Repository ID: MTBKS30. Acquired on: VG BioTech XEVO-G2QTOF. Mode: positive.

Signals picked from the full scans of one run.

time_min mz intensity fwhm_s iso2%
6.08 90.506 3.2e2 0 -
6.09 564.205 3.7e2 1 -
6.09 153.127 3.5e2 1 -
6.10 624.203 4.2e2 2 -
6.10 563.204 3.8e2 1 -
6.11 569.251 8.0e2 1 -
6.11 622.203 3.1e2 2 -
6.12 563.192 5.5e2 2 -
6.12 569.235 3.7e2 1 -
6.13 623.191 7.2e2 3 -
6.14 113.016 3.5e2 1 -
6.15 400.355 4.7e2 1 -
6.15 213.147 3.2e2 1 -
6.16 184.986 4.6e2 1 -
6.16 158.003 4.7e2 1 -
6.16 400.361 5.4e2 3 -
6.18 635.308 8.8e2 2 15
6.19 512.191 3.7e2 1 -
6.19 184.986 4.6e2 1 -
6.19 90.505 3.5e2 1 -
6.19 400.359 4.3e2 1 -
6.20 244.189 3.9e2 1 -
6.20 493.188 4.8e2 1 -
6.20 184.982 3.7e2 1 -
6.21 493.193 4.5e2 1 -
6.21 153.124 3.2e2 1 -
6.22 546.236 5.6e2 2 -
6.22 139.987 3.6e2 5 -
6.22 169.977 4.3e2 1 -
6.23 512.206 4.9e2 2 -
6.23 128.950 4.6e2 5 -
6.26 674.220 3.9e2 2 -
6.26 186.953 3.1e2 2 -
6.26 295.229 3.4e2 2 -
6.28 158.002 3.9e2 7 -
6.28 169.974 3.5e2 3 -
6.29 111.521 3.2e2 2 -
6.29 295.224 3.1e2 1 -
6.29 186.956 4.0e2 3 -
6.30 423.288 7.1e2 1 -
6.30 544.230 4.3e2 1 -
6.30 451.245 4.8e2 3 -
6.30 600.299 4.0e2 1 -
6.31 153.130 4.0e2 1 -
6.31 130.966 3.7e2 2 -
6.31 169.976 3.4e2 3 -
6.31 423.289 6.2e2 1 -
6.32 565.143 7.6e2 1 16
6.32 570.240 3.4e2 2 -
6.32 302.569 3.4e2 1 -
6.33 1071.436 3.2e2 2 -
6.33 572.255 6.8e2 1 -
6.33 1091.326 4.8e2 2 -
6.34 545.232 5.4e2 1 -
6.34 1092.326 3.6e2 1 -
6.34 570.230 5.4e2 1 -
6.34 1091.343 3.6e2 3 -
6.34 549.173 3.1e2 3 -
6.34 303.566 8.3e2 2 -
6.35 302.569 3.1e2 1 -
6.35 549.167 3.1e2 2 -
6.35 565.141 6.4e2 1 -
6.35 1071.421 5.0e2 1 -
6.35 304.068 3.8e2 2 -
6.35 158.002 4.1e2 3 -
6.36 153.126 4.7e2 1 -
6.36 545.235 4.6e2 2 -
6.37 184.985 4.2e2 4 -
6.37 111.519 3.1e2 1 -
6.38 566.158 3.6e2 1 -
6.38 158.003 4.5e2 7 -
6.38 572.241 3.3e2 1 -
6.38 139.988 3.9e2 2 -
6.39 511.195 3.9e2 1 -
6.39 110.019 6.8e2 1 -
6.39 510.195 5.6e2 1 -
6.41 510.175 3.1e2 1 -
6.41 565.205 6.0e2 1 -
6.41 128.948 3.3e2 2 -
6.41 184.987 3.3e2 2 -
6.41 550.222 3.2e2 1 -
6.41 509.192 7.8e2 0 -
6.42 550.227 3.5e2 1 -
6.43 565.212 7.1e2 2 -
6.43 550.218 4.8e2 1 -
6.46 565.209 3.7e2 1 -
6.46 186.955 3.7e2 2 -
6.46 554.253 7.0e2 2 -
6.46 184.984 4.4e2 4 -
6.46 549.224 4.3e2 1 -
6.46 597.224 4.0e2 1 -
6.46 407.287 3.8e2 1 -
6.47 153.128 4.9e2 5 -
6.47 549.203 4.3e2 1 -
6.47 598.226 3.6e2 1 -
6.47 425.300 3.2e2 1 -
6.47 529.185 6.5e2 1 -
6.47 691.365 3.7e2 1 -
6.48 536.242 4.3e2 1 -
6.48 1137.526 7.0e2 1 -
6.48 429.298 5.8e2 1 -
6.48 609.357 5.4e2 1 -
6.48 589.209 4.6e2 2 -
6.49 448.314 4.9e2 2 -
6.49 691.377 3.8e2 1 -
6.49 425.307 3.5e2 1 -
6.49 554.247 6.3e2 1 -
6.49 597.725 3.2e2 1 -
6.49 536.237 4.0e2 1 -
6.49 407.293 3.6e2 1 -
6.49 597.740 3.5e2 1 -
6.49 443.315 3.8e2 1 -
6.49 691.231 3.5e2 2 -
6.50 448.306 4.4e2 2 -
6.50 529.181 4.8e2 1 -
6.50 1137.536 4.2e2 1 -
6.50 448.323 3.1e2 1 -
6.50 589.202 3.8e2 1 -
6.50 597.232 3.7e2 2 -
6.50 609.365 6.9e2 1 -
6.50 139.987 3.5e2 2 -
6.50 598.239 3.5e2 1 -
6.51 618.312 3.3e2 2 -
6.51 589.221 3.4e2 2 -
6.52 169.977 3.4e2 1 -
6.52 186.956 3.8e2 4 -
6.52 450.330 3.1e2 3 -
6.52 158.003 4.1e2 2 -
6.53 153.128 4.2e2 2 -
6.53 611.383 3.3e2 1 -
6.53 536.236 3.4e2 1 -
6.54 554.242 3.4e2 0 -
6.54 169.979 3.4e2 1 -
6.55 184.985 5.1e2 4 -
6.55 110.019 6.3e2 4 -
6.56 553.244 6.6e2 1 -
6.56 153.127 5.4e2 1 -
6.56 449.329 4.9e2 1 -
6.56 415.319 7.7e2 3 -
6.58 184.983 3.9e2 3 -
6.58 139.987 4.1e2 2 -
6.58 90.505 3.3e2 2 -
6.59 128.950 4.1e2 1 -
6.59 184.987 3.4e2 1 -
6.60 130.965 3.5e2 2 -
6.60 169.976 3.4e2 3 -
6.60 513.209 5.2e2 1 -
6.60 186.954 3.5e2 1 -
6.61 449.188 6.9e2 2 -
6.61 512.197 8.2e2 0 -
6.61 326.089 6.1e2 1 -
6.62 513.206 6.3e2 1 -
6.62 158.002 4.3e2 2 -
6.62 450.205 4.5e2 1 -
6.62 529.189 3.8e2 1 -
6.62 530.235 5.4e2 2 -
6.62 304.573 4.9e2 1 -
6.62 333.084 3.9e2 1 -
6.63 325.588 5.1e2 3 -
6.63 1021.362 4.0e2 1 -
6.63 1021.377 5.3e2 2 -
6.63 431.185 4.3e2 1 -
6.63 556.259 3.3e2 2 -
6.63 529.199 8.1e2 1 -
6.63 450.199 3.5e2 3 -
6.64 449.324 6.7e2 2 -
6.64 529.209 6.2e2 1 -
6.64 595.264 3.3e2 1 -
6.64 304.573 5.8e2 1 -
6.64 496.194 4.4e2 2 -
6.64 509.171 4.1e2 1 -
6.65 509.178 4.8e2 3 -
6.65 513.214 3.7e2 1 -
6.65 303.576 3.3e2 1 -
6.65 475.164 3.2e2 0 -
6.65 529.216 5.8e2 1 -
6.66 449.326 5.7e2 1 -
6.66 529.191 3.6e2 1 -
6.66 447.305 3.9e2 1 -
6.67 90.504 3.6e2 1 -
6.67 529.226 4.0e2 1 -
6.67 511.186 6.3e2 1 -
6.67 535.230 5.4e2 2 -
6.67 528.183 4.7e2 1 -
6.67 495.189 4.3e2 1 -
6.67 600.300 3.2e2 1 -
6.68 449.333 3.2e2 1 -
6.68 184.985 4.4e2 9 -
6.68 130.968 3.1e2 0 -
6.69 128.951 3.5e2 1 -
6.70 527.181 6.5e2 1 -
6.71 612.386 4.7e2 1 -
6.71 529.172 3.1e2 1 -
6.72 139.988 4.4e2 2 -
6.72 367.124 5.6e2 2 -
6.72 1156.574 3.7e2 2 -
6.72 589.252 4.3e2 2 -
6.72 1141.549 4.1e2 3 -
6.72 598.738 7.7e2 4 -
6.72 691.223 4.6e2 1 -
6.73 205.070 8.7e2 2 -
6.73 187.060 6.5e2 3 -
6.73 127.038 6.0e2 3 -
6.73 111.522 3.3e2 1 -
6.73 90.506 3.3e2 2 -
6.73 529.180 3.2e2 2 -
6.73 597.240 5.0e2 2 -
6.73 599.733 4.0e2 2 -
6.73 529.173 3.1e2 2 -
6.74 432.319 3.4e2 3 -
6.74 495.193 3.1e2 1 -
6.74 598.746 7.1e2 1 -
6.74 599.237 7.3e2 3 -
6.75 598.225 3.8e2 3 -
6.76 158.001 4.1e2 2 -
6.78 509.182 3.5e2 2 -
6.79 184.989 3.9e2 2 -
6.79 169.977 3.5e2 6 -
6.83 184.985 4.9e2 8 -
6.83 184.983 4.1e2 1 -
6.83 421.239 4.2e2 1 -
6.83 510.186 6.8e2 1 -
6.83 586.221 4.5e2 1 -
6.84 158.002 4.6e2 2 -
6.84 421.236 3.5e2 1 -
6.85 110.019 5.1e2 2 -
6.85 139.990 4.0e2 1 -
6.85 607.156 3.7e2 2 -
6.85 520.210 3.9e2 2 -
6.85 586.228 8.5e2 2 -
6.85 128.951 3.1e2 1 -
6.86 520.204 3.5e2 2 -
6.86 519.216 6.9e2 1 21
6.86 111.520 4.0e2 2 -
6.86 510.179 6.8e2 1 -
6.86 586.242 3.6e2 1 -
6.87 393.242 3.3e2 1 -
6.87 586.227 7.5e2 1 -
6.87 169.975 3.9e2 1 -
6.88 491.172 3.6e2 1 -
6.88 565.229 3.2e2 1 -
6.89 504.300 3.2e2 1 -
6.89 504.292 3.4e2 1 -
6.89 565.200 3.1e2 1 -
6.90 469.255 6.4e2 2 -
6.90 169.085 6.3e2 3 -
6.90 228.196 6.8e2 7 -
6.91 301.180 3.2e2 2 -
6.91 532.331 5.2e2 2 -
6.91 449.322 5.0e2 3 -
6.91 504.294 4.3e2 1 -
6.92 181.122 3.2e2 1 -
6.92 469.262 5.2e2 1 -
6.92 184.989 3.3e2 0 -
6.93 469.254 3.4e2 1 -
6.93 301.286 4.1e2 1 -
6.93 535.217 4.1e2 3 -
6.94 184.985 5.8e2 1 -
6.94 139.988 3.9e2 5 -
6.95 90.508 3.7e2 1 -
6.96 158.003 3.6e2 3 -
6.97 111.521 4.2e2 0 -
6.98 158.154 4.7e2 3 -
7.01 184.985 5.6e2 6 -
7.02 113.059 4.5e2 2 -
7.02 110.019 4.5e2 1 -
7.02 223.065 3.1e2 4 -
7.03 90.506 4.0e2 0 -
7.03 423.285 3.8e2 1 -
7.03 521.264 3.7e2 2 -
7.04 405.279 7.0e2 0 -
7.05 539.269 6.5e2 2 -
7.05 423.296 3.8e2 1 -
7.06 539.282 3.7e2 1 -
7.06 521.256 4.4e2 1 -
7.07 423.291 4.4e2 4 -
7.07 130.965 3.5e2 1 -
7.07 111.521 4.0e2 3 -
7.07 184.987 5.0e2 2 -
7.08 539.260 4.8e2 3 -
7.08 110.020 5.3e2 2 -
7.09 471.275 7.4e2 3 -
7.09 539.272 4.2e2 1 -
7.09 184.983 4.6e2 2 -
7.10 158.001 4.0e2 1 -
7.11 471.269 4.1e2 1 -
7.11 449.325 3.6e2 2 -
7.12 113.060 3.7e2 3 -
7.12 449.334 3.7e2 2 -
7.13 169.976 3.2e2 2 -
7.14 90.507 3.4e2 1 -
7.14 158.003 3.4e2 1 -
7.19 158.002 3.6e2 3 -
7.22 184.986 4.7e2 2 71
7.22 167.143 3.7e2 1 -
7.23 158.002 3.2e2 2 -
7.23 184.985 5.7e2 7 -
7.24 113.017 3.4e2 1 -
7.26 188.954 3.2e2 1 -
7.26 147.931 3.1e2 2 -
7.27 158.005 3.4e2 3 -
7.27 130.966 3.4e2 3 -
7.30 90.506 3.8e2 3 -
7.30 111.522 4.5e2 1 -
7.31 112.518 3.1e2 3 -
7.31 149.928 3.4e2 2 -
7.33 158.002 3.5e2 2 -
7.34 158.965 3.9e2 1 -
7.34 90.506 4.0e2 1 -
7.34 90.503 4.6e2 1 -
7.35 230.246 8.4e2 3 -
7.36 111.520 4.8e2 1 -
7.36 153.127 3.5e2 6 -
7.37 184.988 4.5e2 1 -
7.38 110.021 3.3e2 1 -
7.40 184.986 5.7e2 1 -
7.40 253.213 3.2e2 1 -
7.42 112.518 3.6e2 2 -
7.42 113.016 3.1e2 1 -
7.43 184.984 4.4e2 1 -
7.43 90.504 3.9e2 1 -
7.44 223.096 5.0e2 2 -
7.45 178.058 8.1e2 3 -
7.46 139.987 4.7e2 2 -
7.47 153.125 3.1e2 1 -
7.47 113.017 3.8e2 1 -
7.47 90.504 3.8e2 3 -
7.48 178.057 4.5e2 1 -
7.48 156.991 3.5e2 1 -
7.49 111.520 4.5e2 2 -
7.49 139.990 5.0e2 1 -
7.50 449.231 8.0e2 3 -
7.51 111.522 4.1e2 1 -
7.52 147.932 3.3e2 1 -
7.53 169.978 3.5e2 1 -
7.55 110.019 5.5e2 2 -
7.57 130.967 3.8e2 1 -
7.57 188.957 3.7e2 1 -
7.57 112.518 3.1e2 1 -
7.59 111.521 4.7e2 2 -
7.60 90.505 4.3e2 2 -
7.61 113.016 3.8e2 4 -
7.62 139.987 6.4e2 2 -
7.62 90.509 3.7e2 1 -
7.63 184.985 6.7e2 11 -
7.64 186.982 3.1e2 1 -
7.65 269.212 3.3e2 1 -
7.67 139.987 5.0e2 3 -
7.68 90.505 4.8e2 1 -
7.68 147.933 3.3e2 1 -
7.69 111.522 3.6e2 1 -
7.70 513.204 4.2e2 1 -
7.70 186.980 3.2e2 1 -
7.70 113.016 3.3e2 1 -
7.72 325.591 4.8e2 1 -
7.72 304.574 4.6e2 1 -
7.72 528.224 3.3e2 3 -
7.72 326.082 4.2e2 1 -
7.72 326.086 5.6e2 2 -
7.73 549.151 4.4e2 2 -
7.73 528.215 4.7e2 1 -
7.74 345.600 3.1e2 2 -
7.74 304.574 5.0e2 1 -
7.76 112.520 3.2e2 0 -
7.77 493.179 3.1e2 1 -
7.79 111.520 5.0e2 2 -
7.82 465.226 3.1e2 2 -
7.83 251.202 3.4e2 1 -
7.83 111.524 3.4e2 2 -
7.84 141.983 3.9e2 3 -
7.85 112.518 3.6e2 0 -
7.85 90.505 4.9e2 5 -
7.86 113.017 3.4e2 1 -
7.86 184.985 7.9e2 12 -
7.87 139.993 3.5e2 1 -
7.87 112.520 3.1e2 1 -
7.88 139.984 3.6e2 3 -
7.89 141.983 4.2e2 2 -
7.89 110.020 4.7e2 1 -
7.89 158.003 3.1e2 1 -
7.89 188.958 3.5e2 1 -
7.90 111.523 3.6e2 1 -
7.91 184.986 7.6e2 1 -
7.93 184.991 3.5e2 1 -
7.93 139.988 6.4e2 5 -
7.95 184.983 8.2e2 2 -
7.95 141.982 3.4e2 2 -
7.96 158.961 6.7e2 5 -
7.96 90.508 4.8e2 2 -
7.96 194.116 4.0e2 1 -
7.97 184.988 5.1e2 1 -
7.97 186.979 3.7e2 3 -
7.97 149.933 3.5e2 0 -
7.98 184.984 6.0e2 1 -
7.99 281.248 5.8e2 2 -
8.00 190.957 3.1e2 0 -
8.00 112.519 3.4e2 9 -
8.03 186.984 3.2e2 1 -
8.04 141.983 3.6e2 4 -
8.04 110.019 4.6e2 4 -
